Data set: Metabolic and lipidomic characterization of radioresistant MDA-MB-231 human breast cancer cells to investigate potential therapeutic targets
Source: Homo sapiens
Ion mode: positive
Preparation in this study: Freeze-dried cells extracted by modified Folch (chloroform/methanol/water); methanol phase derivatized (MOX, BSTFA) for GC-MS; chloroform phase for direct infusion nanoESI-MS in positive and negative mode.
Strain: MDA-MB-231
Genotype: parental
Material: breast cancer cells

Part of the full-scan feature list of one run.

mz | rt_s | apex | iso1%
594.6 | 110 | 3.7e4 | -
787.4 | 110 | 1.2e5 | -
785.3 | 111 | 3.5e4 | -
786.2 | 111 | 8.1e4 | -
732.7 | 112 | 5.6e4 | -
563.1 | 112 | 5.1e4 | -
804.4 | 112 | 4.0e4 | -
1011.8 | 112 | 8.7e4 | -
788.7 | 112 | 6.4e4 | -
804.2 | 112 | 4.5e4 | -
801.1 | 112 | 6.0e4 | -
802.2 | 112 | 5.3e4 | -
1013.7 | 112 | 3.9e4 | -
578.7 | 112 | 3.7e4 | -
720.5 | 112 | 4.8e4 | -
1010.5 | 112 | 4.9e4 | -
758.9 | 112 | 4.2e4 | -
1012.4 | 113 | 1.0e5 | -
758.2 | 113 | 3.6e4 | -
506.6 | 113 | 1.1e5 | -
803.2 | 113 | 7.4e4 | -
1012.8 | 113 | 5.9e4 | -
761.5 | 113 | 5.7e4 | 57
1011.4 | 113 | 1.2e5 | 60
594.7 | 114 | 4.4e4 | -
803.3 | 114 | 7.3e4 | -
786.6 | 114 | 1.2e5 | -
760.5 | 114 | 1.1e5 | -
1011.4 | 114 | 1.2e5 | -
788.2 | 114 | 8.8e4 | -
1009.3 | 114 | 3.8e4 | -
801.8 | 115 | 4.8e4 | -
1013.8 | 115 | 3.6e4 | -
506.6 | 115 | 1.1e5 | -
1010.8 | 115 | 7.9e4 | -
1013.2 | 115 | 5.1e4 | -
720.4 | 115 | 3.6e4 | -
820.0 | 115 | 4.0e4 | -
1011.5 | 115 | 1.1e5 | 64
787.7 | 115 | 7.3e4 | -
788.3 | 115 | 7.3e4 | -
732.6 | 115 | 6.6e4 | -
819.6 | 115 | 4.6e4 | -
762.0 | 115 | 4.4e4 | -
1013.0 | 115 | 4.2e4 | -
563.4 | 116 | 4.5e4 | -
786.3 | 116 | 1.0e5 | -
789.0 | 116 | 5.3e4 | -
785.6 | 116 | 3.9e4 | -
782.6 | 116 | 3.9e4 | -
803.8 | 116 | 5.8e4 | -
1010.7 | 116 | 5.5e4 | -
1013.4 | 116 | 6.3e4 | -
507.6 | 116 | 5.3e4 | 41
759.9 | 116 | 4.2e4 | -
1012.1 | 116 | 8.9e4 | 61
507.6 | 117 | 5.3e4 | -
801.3 | 118 | 6.7e4 | -
802.7 | 118 | 6.5e4 | -
1011.0 | 119 | 9.1e4 | 87
